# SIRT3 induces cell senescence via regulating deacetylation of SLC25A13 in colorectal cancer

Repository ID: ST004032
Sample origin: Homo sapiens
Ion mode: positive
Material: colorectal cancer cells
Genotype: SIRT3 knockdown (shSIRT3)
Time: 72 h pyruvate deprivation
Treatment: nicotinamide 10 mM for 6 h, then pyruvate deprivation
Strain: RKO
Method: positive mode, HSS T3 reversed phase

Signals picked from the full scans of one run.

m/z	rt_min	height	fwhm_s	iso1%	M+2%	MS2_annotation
165.0539	3.92	2.0e7	11	10	-
119.0488	3.92	5.3e6	11	8	-
89.0599	4.04	1.7e7	8	-	-
113.0344	4.07	6.5e7	18	-	-	C4H5N2O2+
127.0385	4.13	1.1e7	27	-	-	C6H7O3+
145.0489	4.13	8.8e6	98	-	-	C6H9O4+
123.0549	4.13	8.7e6	6	-	-
84.0446	4.13	7.2e6	34	-	-
89.0599	4.19	1.8e7	13	-	-
113.0343	4.20	8.1e7	9	-	-
123.0549	4.25	7.9e6	13	-	-
86.0603	4.25	6.1e6	26	5	-
89.0599	4.32	1.6e7	8	-	-
130.0494	4.32	7.6e6	13	-	-
75.0445	4.32	7.0e6	5	-	-
114.0377	4.32	4.9e6	20	-	-
150.0767	4.35	9.8e6	11	7	-
84.0810	4.38	3.7e7	32	-	-
130.0494	4.38	7.3e6	4	-	-
113.0343	4.40	1.4e8	11	5	-
75.0444	4.43	1.2e7	91	-	-
132.1014	4.46	5.7e6	25	-	-	C6H14NO2+
113.0344	4.49	1.9e8	9	4	2	C4H5N2O2+
245.0755	4.49	6.9e7	18	11	1
267.0573	4.49	3.7e7	17	10	-
489.1439	4.50	1.1e7	14	21	4
123.0549	4.53	7.7e6	47	-	-
130.0494	4.55	7.6e6	20	-	-
89.0599	4.67	1.7e7	7	-	-
130.0494	4.82	7.6e6	28	-	-
84.0810	4.84	4.0e7	12	-	-
113.0344	4.87	2.3e7	12	-	-	C4H5N2O2+
166.0716	4.89	3.5e7	13	7	1	C6H8N5O+
127.0385	4.92	1.0e7	73	-	-	C6H7O3+
84.0810	4.98	4.0e7	14	-	-
89.0599	5.04	1.9e7	5	-	-
115.1115	5.04	1.1e7	94	-	-
99.0805	5.16	1.1e7	88	-	-
127.0498	5.17	7.7e6	11	-	-	C5H7N2O2+
267.1437	5.26	1.7e7	18	13	1
127.0498	5.28	9.7e6	5	-	-	C5H7N2O2+
101.0961	5.32	5.2e6	160	-	-
130.0494	5.38	7.4e6	18	-	-
127.0498	5.41	1.3e7	12	6	-	Thymine, C5H6N2O2 [M+H]+
218.1376	5.44	5.6e6	16	10	-
115.1115	5.47	1.2e7	28	-	-
84.0811	5.50	3.9e7	4	-	-
84.0446	5.59	6.0e6	20	-	-
123.0549	5.61	7.2e6	17	-	-
84.0811	5.64	3.7e7	4	-	-
332.5600	5.67	7.4e6	20	24	-
123.0549	5.67	7.1e6	10	-	-
89.0599	5.68	1.8e7	4	-	-
127.0386	5.68	8.2e6	11	-	-	C6H7O3+
145.0489	5.68	7.4e6	22	-	-	C6H9O4+
130.0494	5.68	7.4e6	13	-	-
84.0446	5.68	5.8e6	4	-	-
89.0599	5.76	1.9e7	14	-	-
84.0446	5.77	5.6e6	10	-	-
84.0811	5.80	3.7e7	4	-	-
84.0810	5.83	4.2e7	14	-	-
127.0385	5.85	7.4e6	4	-	-	C6H7O3+
152.0560	5.86	6.7e6	5	-	-	C5H6N5O+
145.0489	5.89	7.4e6	13	-	-	C6H9O4+
84.0446	5.89	6.4e6	8	-	-
130.0494	5.94	7.5e6	14	-	-
307.0816	6.00	3.0e8	14	24	-
613.1560	6.00	3.6e7	13	25	9
308.0798	6.00	2.3e7	14	23	-
152.0560	6.03	1.4e7	17	-	-	C5H6N5O+
84.0811	6.04	3.5e7	7	-	-
84.0446	6.06	6.8e6	29	-	-
89.0599	6.10	1.7e7	4	-	-
127.0385	6.12	8.8e6	42	-	-	C6H7O3+
130.0494	6.12	7.7e6	22	-	-
89.0599	6.27	2.1e7	14	-	-
101.0961	6.27	5.6e6	26	-	-
152.0560	6.28	1.2e7	8	-	-	C5H6N5O+
84.0810	6.31	4.3e7	11	-	-
145.0489	6.34	8.0e6	46	-	-	C6H9O4+
113.0343	6.34	6.3e6	34	-	-
89.0599	6.39	2.2e7	12	-	-
152.0560	6.39	1.3e7	6	-	-	C5H6N5O+
84.0810	6.42	4.9e7	17	-	-
123.0549	6.43	7.0e6	180	-	-
130.0494	6.45	7.1e6	5	-	-
101.0961	6.48	5.4e6	7	-	-
89.0599	6.54	2.3e7	11	-	-
152.0560	6.64	3.0e7	14	-	-	C5H6N5O+
102.0913	6.67	5.6e6	249	-	-	C5H12NO+
152.0560	6.70	3.5e7	4	5	-	C5H6N5O+
84.0810	6.72	4.5e7	6	-	-
284.0974	6.73	1.4e7	18	12	1	C10H14N5O5+
84.0446	6.73	6.2e6	97	-	-
152.0560	6.78	3.6e7	5	-	-	C5H6N5O+
89.0599	6.78	2.4e7	10	-	-
75.0444	6.79	1.3e7	60	-	-
130.0494	6.86	7.4e6	27	-	-
99.0805	6.88	1.2e7	103	-	-
113.0344	6.91	6.1e6	26	-	-
84.0810	6.94	4.9e7	14	-	-
84.0810	6.97	4.0e7	4	-	-
193.0672	7.01	7.5e6	15	-	-
84.0810	7.06	4.0e7	4	-	-
130.0494	7.06	7.3e6	19	-	-
89.0599	7.12	2.2e7	6	-	-
115.1115	7.13	1.2e7	86	-	-
99.0805	7.13	1.2e7	9	-	-
89.0599	7.15	2.1e7	5	-	-
84.0810	7.18	4.8e7	13	-	-
127.0385	7.18	7.9e6	17	-	-	C6H7O3+
113.0344	7.22	8.0e6	20	5	-
141.9580	7.29	2.1e7	4	2	-
182.9843	7.29	1.3e7	4	-	-
159.9684	7.29	1.3e7	4	-	-
113.9635	7.29	1.2e7	4	-	-
90.9478	7.29	9.2e6	4	-	-
145.0489	7.33	6.6e6	35	-	-	C6H9O4+
84.0810	7.35	4.5e7	5	-	-
130.0494	7.41	7.7e6	12	-	-
89.0599	7.47	2.3e7	14	-	-
75.0444	7.47	1.4e7	35	7	-
101.0961	7.47	6.0e6	67	-	-
84.0810	7.50	4.6e7	13	-	-
89.0599	7.57	2.2e7	7	-	-
99.0805	7.57	1.2e7	24	-	-
99.0805	7.66	1.3e7	24	-	-
127.0385	7.74	9.0e6	47	-	-	C6H7O3+
130.0494	7.74	7.8e6	13	-	-
145.0488	7.74	7.3e6	30	-	-	C6H9O4+
101.0961	7.77	6.1e6	9	-	-
84.0810	7.81	5.2e7	24	-	-
89.0599	7.81	2.6e7	7	5	-
115.1115	7.81	1.2e7	49	9	-
81.0702	7.87	6.6e6	261	-	-
89.0599	7.95	2.3e7	12	-	-
158.9606	7.95	6.5e6	125	-	-
130.0494	8.01	9.2e6	20	-	-
284.0973	8.02	6.7e8	3	11	1
137.0451	8.02	5.0e8	3	5	-
152.0559	8.02	4.8e8	3	-	-	C5H6N5O+
268.1025	8.02	1.9e8	4	11	1
269.0865	8.02	1.3e8	3	10	2	C10H12N4O5 [M+H]+
224.1269	8.02	3.5e7	4	14	-	C12H18NO3+
180.0870	8.02	3.2e7	3	8	-	C7H10N5O+
136.0611	8.02	2.1e7	3	-	-
194.1166	8.02	1.8e7	4	12	-
252.1077	8.02	1.4e7	3	9	-
153.0529	8.02	8.9e6	4	-	-
308.0893	8.02	7.6e6	5	12	-
373.1023	8.02	6.3e6	6	-	-
240.0925	8.02	6.2e6	3	-	-
400.1440	8.02	6.0e6	3	-	-
110.0347	8.02	5.2e6	3	-	-
552.1767	8.04	5.4e7	3	24	4
537.1660	8.04	3.6e7	3	24	-	C20H25N8O10+
567.1874	8.04	2.5e7	3	21	-	C20H27N10O10+
153.0399	8.04	2.0e7	4	4	-
536.1820	8.04	1.7e7	3	16	-
285.0815	8.04	1.7e7	4	8	-
282.1182	8.04	1.2e7	3	-	-	C11H16N5O4+
166.0716	8.04	1.2e7	4	-	-
310.1743	8.04	1.2e7	4	15	-
380.1099	8.04	1.1e7	4	18	-
164.0923	8.04	1.1e7	3	-	-
285.0942	8.04	9.4e6	3	-	-
521.1715	8.04	9.1e6	3	-	-
568.1707	8.04	6.4e6	3	-	-
551.1930	8.04	5.8e6	3	-	-
298.1130	8.05	3.6e7	3	12	-
350.0997	8.05	1.4e7	5	12	-
271.0733	8.05	1.2e7	3	12	-	C11H15N2O4S+
394.1257	8.07	2.0e7	3	20	-	C14H24N3O8S+
250.0922	8.07	2.0e7	3	-	-
144.0471	8.07	9.2e6	3	-	-
243.1817	8.07	7.1e6	4	28	-
259.0912	8.07	6.3e6	3	-	-	C10H15N2O6+
113.0344	8.07	5.5e6	26	-	-
247.1005	8.07	5.2e6	4	26	-
186.0752	8.08	1.3e7	3	-	-	C8H12NO4+
380.1465	8.08	1.0e7	4	16	-
283.1023	8.08	4.9e6	4	-	-
127.0498	8.09	3.7e7	4	5	-
243.0963	8.09	7.7e6	4	-	-	C10H15N2O5+
378.0928	8.09	7.2e6	5	14	-
226.1426	8.09	6.2e6	3	-	-
208.1322	8.09	5.4e6	6	-	-
166.0855	8.11	1.1e9	3	10	-
120.0805	8.11	7.0e8	3	9	-	C8H10N+
103.0542	8.11	6.2e7	3	9	-
312.1285	8.11	4.6e7	3	13	-
283.1208	8.11	1.8e7	4	13	-
118.0649	8.11	9.0e6	3	-	-
107.0490	8.11	8.7e6	3	-	-
149.0591	8.11	8.2e6	3	-	-
256.8491	8.11	5.3e6	5	40	-
516.2269	8.12	1.8e7	4	52	-
302.1946	8.12	1.3e7	5	15	-
298.1269	8.14	2.6e7	4	14	-	C14H20NO6+
268.1165	8.14	6.4e6	4	12	-
223.1066	8.14	5.6e6	3	-	-
292.1011	8.14	5.1e6	4	49	-
280.1165	8.14	5.0e6	4	-	-	C14H18NO5+
293.1893	8.15	1.0e7	4	30	-
447.1520	8.15	6.3e6	5	20	-
290.1876	8.15	6.3e6	3	48	-
80.0498	8.15	6.0e6	13	7	-
247.1276	8.17	1.8e7	5	11	-	aspartylleucine, C10H18N2O5 [M+H]+
296.1338	8.17	1.1e7	3	16	-
474.1709	8.17	7.5e6	3	25	-
392.1464	8.17	5.7e6	4	17	-
220.1169	8.18	2.3e8	4	10	1	pantothenic acid, C9H17NO5 [M+H]+
298.0953	8.18	3.9e7	3	13	4	5'-methylthioadenosine, C11H15N5O3S [M+H]+
232.1532	8.18	1.9e7	3	12	-	C11H22NO4+
242.0986	8.18	9.7e6	3	10	-
314.0900	8.18	8.7e6	4	11	-	C11H16N5O4S+
202.1064	8.18	7.0e6	4	-	-	C9H16NO4+
413.1393	8.18	6.5e6	4	15	-	N6-Threonylcarbamoyladenosine, C15H20N6O8 [M+H]+
359.1017	8.21	5.2e6	4	-	-
300.1974	8.23	6.7e6	5	34	-
218.1377	8.24	1.8e7	5	12	-
281.1117	8.24	8.7e6	4	14	-	Asp-Phe, C13H16N2O5 [M+H]+
205.0962	8.25	2.0e8	5	12	1	C11H13N2O2+
188.0697	8.25	1.8e8	5	12	-
118.0649	8.25	6.6e6	5	9	-
159.0910	8.25	6.2e6	5	-	-
261.1432	8.25	6.0e6	6	13	-	gamma-Glutamylleucine, C11H20N2O5 [M+H]+
144.0802	8.25	5.3e6	5	12	-
84.0810	8.29	3.3e7	7	-	-
316.2103	8.30	9.6e6	5	18	-	C16H30NO5+
80.0498	8.30	5.3e6	121	-	-
246.1688	8.32	7.1e6	5	13	-
84.0810	8.35	2.9e7	14	-	-
279.1359	8.40	5.9e6	5	12	-
149.0737	8.40	5.0e6	5	-	-	C5H13N2OS+
377.1436	8.41	1.7e7	4	18	3	Riboflavin, C17H20N4O6 [M+H]+
227.1742	8.41	8.5e6	5	12	-	C12H23N2O2+
416.2257	8.44	9.2e6	5	23	3	C20H34NO8+
192.0680	8.49	8.3e6	5	8	-	C7H14NO3S+
144.0649	8.49	7.6e6	6	7	-	C6H10NO3+
208.0628	8.49	7.0e6	6	7	4
252.1217	8.51	7.5e6	9	-	-	C13H18NO4+
235.1793	8.51	5.0e6	4	14	-	C14H23N2O+
204.1234	8.54	1.1e7	5	11	-
335.1041	8.59	6.5e6	5	17	4	Penicillin G, C16H18N2O4S [M+H]+
84.0810	8.77	2.7e7	25	-	-	C5H10N+
149.0227	8.80	1.4e7	8	9	-
174.0211	8.80	9.5e6	6	8	4	C6H8NO3S+
430.2413	8.81	2.2e7	4	23	3	C21H36NO8+
83.0606	8.83	1.1e7	39	-	-
184.0596	8.83	6.7e6	6	9	-	C8H10NO4+
84.0810	8.94	2.5e7	11	-	-
336.1647	8.94	7.0e6	4	14	-
112.0755	8.99	8.8e6	5	7	-
218.2104	9.07	6.9e6	5	12	-
143.1173	9.10	5.1e6	5	7	-
309.1250	9.23	1.2e7	6	17	4	C15H21N2O3S+
84.0810	9.28	2.3e7	6	-	-	C5H10N+
331.2031	9.40	3.6e7	6	17	4	C16H31N2O3S+
353.1146	9.40	3.2e7	7	18	4
166.1053	9.40	1.1e7	6	17	-
243.0864	9.46	4.6e7	5	13	1	lumichrome, C12H10N4O2 [M+H]+
84.0810	9.48	2.9e7	25	-	-	C5H10N+
246.2414	9.67	7.6e7	4	15	1	C14H32NO2+
202.2155	9.70	5.0e6	5	12	-
147.0910	9.74	9.7e6	25	-	-	C9H11N2+
262.2362	9.74	5.9e6	5	15	-	C14H32NO3+
84.0810	9.85	2.9e7	3	-	-	C5H10N+
84.0810	9.90	2.9e7	15	-	-	C5H10N+
262.0730	10.03	5.5e6	8	-	-	C10H16NO5S+
171.1483	10.05	3.0e7	5	10	-
147.0909	10.16	9.5e6	11	-	-	C9H11N2+
111.0200	10.18	1.6e7	31	-	-
274.2725	10.23	7.6e8	4	17	1
84.0810	10.24	2.9e7	11	-	-	C5H10N+
480.3060	10.24	5.6e6	90	-	-	LPE 18:1, C23H46NO7P [M+H]+
230.2467	10.26	7.4e7	5	15	1
111.0200	10.26	1.8e7	29	-	-
318.2985	10.26	1.8e7	5	22	3
112.0177	10.26	7.2e6	74	-	-
438.2955	10.27	7.4e6	53	-	-	LPE O-16:1, C21H44NO6P [M+H]+
290.2673	10.29	4.2e7	4	17	1	C16H36NO3+
272.2569	10.35	2.4e7	5	17	-	C16H34NO2+
226.1790	10.40	3.3e7	6	14	1
244.1895	10.40	3.1e7	6	14	-	C13H26NO3+
83.0606	10.40	2.4e7	35	-	-
266.1713	10.40	8.9e6	6	15	-	C13H25NNaO3+
130.0494	10.40	8.4e6	148	-	-
288.2881	10.46	1.4e7	9	18	-
84.0810	10.48	3.1e7	8	-	-	C5H10N+
154.9895	10.49	1.0e7	106	-	-
98.5121	10.49	5.6e6	23	-	-
298.2724	10.57	9.7e6	6	19	-
246.1509	10.59	6.6e6	12	-	-
83.0606	10.60	2.2e7	4	-	-
83.0607	10.64	1.6e7	6	-	-
147.0910	10.65	1.1e7	27	-	-	C9H11N2+
154.9894	10.68	9.5e6	18	-	-
302.3036	10.70	2.6e8	4	19	2
83.0606	10.70	3.3e7	15	-	-
258.2777	10.73	2.3e7	5	17	-
498.3432	10.73	8.5e6	22	-	-
496.3373	10.75	1.8e8	22	-	-	LPC 16:0, C24H50NO7P [M+H]+
318.2984	10.75	9.6e6	5	18	-
130.0493	10.78	8.7e6	26	-	-
497.3407	10.81	4.8e7	22	-	-
518.3190	10.81	9.7e6	20	27	-	LPC 16:0, C24H50NO7P [M+Na]+
163.0381	10.82	7.7e6	7	9	-
300.2880	10.86	2.1e7	5	20	-
282.2775	10.86	1.5e7	17	20	2
84.0810	10.92	2.8e7	11	-	-	C5H10N+
111.0200	10.93	1.7e7	17	-	-
304.2981	10.95	1.3e8	5	23	3	C21H38N [M]+
84.0810	10.98	3.0e7	8	-	-
83.0606	10.98	2.5e7	10	-	-
187.1254	11.00	5.3e7	5	9	4
203.1202	11.00	2.0e7	6	9	5
199.1795	11.01	2.7e7	5	14	-	C11H23N2O+
149.0226	11.01	1.3e7	6	10	-
223.0953	11.03	4.9e6	6	13	-
228.1946	11.04	2.1e7	7	14	-	C13H26NO2+
524.3691	11.04	2.0e7	26	28	-
464.3112	11.06	1.1e7	25	-	-
154.9894	11.07	1.2e7	4	-	-
98.5121	11.07	6.2e6	7	-	-
330.3348	11.10	7.0e7	5	22	2	C20H44NO2+
84.0810	11.12	2.7e7	9	-	-	C5H10N+
286.3088	11.13	6.0e6	5	23	-
130.0494	11.18	8.2e6	62	-	-
84.0811	11.19	2.6e7	6	-	-	C5H10N+
356.3502	11.19	2.3e7	6	23	3
112.0177	11.22	7.3e6	40	-	-
139.9872	11.22	5.8e6	103	-	-
544.3345	11.27	8.0e6	17	31	-	LPC 18:1, C26H52NO7P [M+Na]+
255.1576	11.27	7.8e6	5	14	-	C14H23O4+
522.3531	11.28	1.5e8	17	29	-	LPC 18:1, C26H52NO7P [M+H]+
332.3293	11.28	4.9e7	5	24	3	C23H42N [M]+
225.1949	11.28	3.2e7	5	13	-	C13H24N2O [M+H]+
158.1532	11.32	5.5e6	5	10	-	C9H20NO+
307.2614	11.36	1.3e7	7	23	-
297.1317	11.38	6.5e6	6	18	-	C15H21O6+
358.3660	11.44	1.9e7	5	25	3	C22H48NO2+
468.3063	11.50	2.6e7	5	23	-	C22H47NO7P+
156.1196	11.51	5.1e6	41	10	7
98.9841	11.53	5.0e6	3	-	-
327.0063	11.56	2.0e7	5	10	92
331.0003	11.56	6.3e6	4	9	11
426.2591	11.56	5.9e6	4	18	-
147.0910	11.57	1.7e7	56	-	-	C9H11N2+
357.2979	11.57	1.4e7	10	21	-	MG 18:1, C21H40O4 [M+H]+
339.2875	11.57	5.3e6	10	23	-	C21H39O3+
376.2574	11.62	1.5e8	4	23	3
421.3150	11.62	7.7e7	4	25	3
393.2838	11.62	6.6e7	5	23	3
398.2392	11.62	5.6e7	5	22	3
773.4890	11.62	1.1e7	4	50	12
414.2129	11.62	5.4e6	6	-	-
768.5337	11.62	5.3e6	4	54	-
468.3063	11.65	1.4e8	5	25	4	LPC 14:0, C22H46NO7P [M+H]+
452.2747	11.65	2.5e7	5	23	2	LPE 16:1, C21H42NO7P [M+H]+
490.2879	11.65	6.0e6	5	31	-	LPC 14:0, C22H46NO7P [M+Na]+
415.2092	11.66	1.1e8	5	27	4
432.2357	11.66	2.5e7	4	25	4
437.1910	11.66	2.3e7	4	26	4
119.0850	11.66	8.7e6	4	-	-
453.1648	11.66	7.8e6	4	26	-
460.2668	11.68	2.8e7	4	31	4
482.3580	11.68	1.1e7	14	26	5	C24H53NO6P+
215.1566	11.72	1.7e7	4	11	-
124.0865	11.72	5.1e6	52	-	-	C6H10N3+
452.2748	11.77	4.9e7	5	24	3	LPE 16:1, C21H42NO7P [M+H]+
83.0606	11.78	3.4e7	60	-	-
510.3529	11.81	5.9e6	34	30	8
124.0865	11.83	6.2e6	5	-	-
494.3218	11.87	1.7e8	7	27	4
516.3034	11.87	1.3e7	7	27	-
502.2901	11.89	2.9e7	5	28	-
478.2904	11.89	1.2e7	5	27	-
243.2544	11.90	6.7e6	6	32	-
526.2901	11.93	1.9e7	5	31	-
478.2903	12.00	2.0e7	5	26	-
520.3371	12.00	1.5e7	6	34	-	LPC 18:2, C26H50NO7P [M+H]+
568.3366	12.00	8.4e6	6	35	6	LPC 22:6, C30H50NO7P [M+H]+
528.3057	12.02	7.1e6	4	29	-	LPE 22:5, C27H46NO7P [M+H]+
147.0909	12.03	2.8e7	25	-	-	C9H11N2+
110.0199	12.06	3.2e7	60	-	-
83.0606	12.06	2.9e7	4	-	-
174.1269	12.06	1.1e7	4	11	-	2,2,4-Trimethyl-1,2-dihydroquinoline, C12H15N [M+H]+
544.3368	12.09	8.1e6	8	35	6	LPC 20:4, C28H50NO7P [M+H]+
482.3217	12.12	5.5e7	11	25	4
288.1974	12.14	1.1e7	5	17	4
520.3371	12.15	2.8e7	7	31	-	LPC 18:2, C26H50NO7P [M+H]+
343.2839	12.15	8.6e6	16	42	-
280.2618	12.15	8.5e6	6	18	-
466.2903	12.15	7.5e6	5	25	-
504.3049	12.15	5.4e6	6	-	-
147.0909	12.17	7.2e7	7	-	-	C9H11N2+
83.0606	12.17	2.1e7	17	-	-
200.1998	12.18	1.0e7	4	13	-
784.5791	12.18	5.7e6	37	-	-
